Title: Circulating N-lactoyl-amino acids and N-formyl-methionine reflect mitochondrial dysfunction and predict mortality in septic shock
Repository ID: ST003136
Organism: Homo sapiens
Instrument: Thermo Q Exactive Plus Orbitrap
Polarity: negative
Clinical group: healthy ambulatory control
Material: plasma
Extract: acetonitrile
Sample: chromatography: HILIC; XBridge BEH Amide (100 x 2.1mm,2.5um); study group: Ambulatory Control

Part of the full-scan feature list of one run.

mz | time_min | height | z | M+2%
312.823 | 1.45 | 7.6e5 | - | -
121.029 | 1.45 | 6.4e5 | - | -
223.134 | 1.45 | 4.8e5 | - | -
224.564 | 1.45 | 4.4e5 | - | -
300.263 | 1.45 | 3.6e5 | - | -
156.991 | 1.45 | 3.2e5 | - | -
329.176 | 1.45 | 2.9e5 | - | -
126.017 | 1.45 | 2.7e5 | - | -
130.066 | 1.45 | 2.6e5 | - | -
209.155 | 1.45 | 2.5e5 | - | -
248.973 | 1.45 | 2.4e5 | - | -
294.216 | 1.45 | 2.4e5 | - | -
135.045 | 1.45 | 2.3e5 | - | -
324.255 | 1.45 | 2.0e5 | - | -
183.103 | 1.45 | 2.0e5 | - | -
158.055 | 1.45 | 1.8e5 | - | -
319.228 | 1.45 | 1.7e5 | - | -
326.270 | 1.45 | 1.7e5 | - | -
398.001 | 1.45 | 1.7e5 | - | -
235.134 | 1.45 | 1.5e5 | - | -
198.114 | 1.45 | 1.2e5 | - | -
138.020 | 1.45 | 8.6e4 | - | -
311.223 | 1.47 | 6.8e5 | - | -
142.051 | 1.47 | 4.0e5 | - | -
212.075 | 1.47 | 3.3e5 | - | -
890.591 | 1.47 | 3.0e5 | 1 | -
291.197 | 1.47 | 2.7e5 | - | -
338.270 | 1.47 | 2.5e5 | - | -
149.133 | 1.47 | 2.4e5 | - | -
232.059 | 1.47 | 2.3e5 | - | -
123.902 | 1.47 | 1.9e5 | - | -
850.598 | 1.47 | 1.8e5 | - | -
182.991 | 1.47 | 1.3e5 | - | -
234.976 | 1.47 | 9.4e4 | - | -
255.197 | 1.47 | 8.6e4 | - | -
313.079 | 1.47 | 8.0e4 | - | -
589.484 | 1.47 | 7.7e4 | - | -
892.607 | 1.49 | 5.5e5 | 1 | -
119.035 | 1.49 | 4.8e5 | - | -
309.171 | 1.49 | 3.9e5 | 1 | -
852.613 | 1.49 | 3.6e5 | 1 | 22
499.234 | 1.49 | 2.8e5 | - | -
431.207 | 1.49 | 2.8e5 | - | -
847.560 | 1.49 | 2.6e5 | - | -
196.025 | 1.49 | 2.6e5 | - | -
331.192 | 1.49 | 2.5e5 | - | -
265.181 | 1.49 | 2.5e5 | - | -
93.400 | 1.49 | 1.9e5 | - | -
233.013 | 1.49 | 1.5e5 | - | -
175.113 | 1.49 | 1.5e5 | - | -
519.406 | 1.49 | 1.3e5 | - | -
227.165 | 1.49 | 1.3e5 | - | -
312.254 | 1.49 | 1.3e5 | - | -
446.219 | 1.49 | 9.4e4 | - | -
96.067 | 1.49 | 9.3e4 | - | -
579.500 | 1.49 | 8.0e4 | - | -
838.560 | 1.51 | 8.0e5 | 1 | -
283.109 | 1.51 | 6.9e5 | 1 | -
772.529 | 1.51 | 6.7e5 | 1 | -
823.561 | 1.51 | 6.3e5 | - | -
209.118 | 1.51 | 5.1e5 | - | -
593.479 | 1.51 | 4.9e5 | 1 | -
595.495 | 1.51 | 3.1e5 | 1 | -
473.364 | 1.51 | 2.6e5 | 1 | -
220.147 | 1.51 | 2.5e5 | - | -
851.595 | 1.51 | 2.4e5 | - | -
162.020 | 1.51 | 2.4e5 | - | -
826.597 | 1.51 | 2.2e5 | - | -
404.208 | 1.51 | 2.0e5 | - | -
849.576 | 1.51 | 1.7e5 | - | -
347.199 | 1.51 | 1.6e5 | - | -
469.211 | 1.51 | 1.2e5 | - | -
854.588 | 1.51 | 1.2e5 | 1 | -
93.512 | 1.51 | 1.1e5 | - | -
96.515 | 1.51 | 7.0e4 | - | -
776.559 | 1.53 | 6.3e5 | 1 | 24
790.537 | 1.53 | 5.6e5 | - | -
445.332 | 1.53 | 5.2e5 | 1 | -
814.560 | 1.53 | 3.7e5 | 1 | -
203.108 | 1.53 | 3.5e5 | - | -
788.522 | 1.53 | 3.4e5 | - | -
191.108 | 1.53 | 2.9e5 | - | -
147.118 | 1.53 | 2.5e5 | - | -
825.579 | 1.53 | 2.3e5 | - | -
173.072 | 1.53 | 2.1e5 | - | -
736.529 | 1.53 | 1.9e5 | - | -
827.596 | 1.53 | 1.9e5 | - | -
591.463 | 1.53 | 1.6e5 | 1 | -
792.550 | 1.53 | 1.5e5 | - | -
347.259 | 1.53 | 1.5e5 | - | -
368.281 | 1.53 | 1.4e5 | - | -
473.348 | 1.53 | 1.1e5 | - | -
187.055 | 1.53 | 1.1e5 | - | -
207.103 | 1.53 | 1.0e5 | - | -
257.213 | 1.53 | 1.0e5 | - | -
517.390 | 1.53 | 9.6e4 | - | -
90.845 | 1.53 | 8.3e4 | - | -
830.591 | 1.53 | 7.9e4 | - | -
163.113 | 1.53 | 6.5e4 | - | -
232.975 | 1.53 | 6.3e4 | - | -
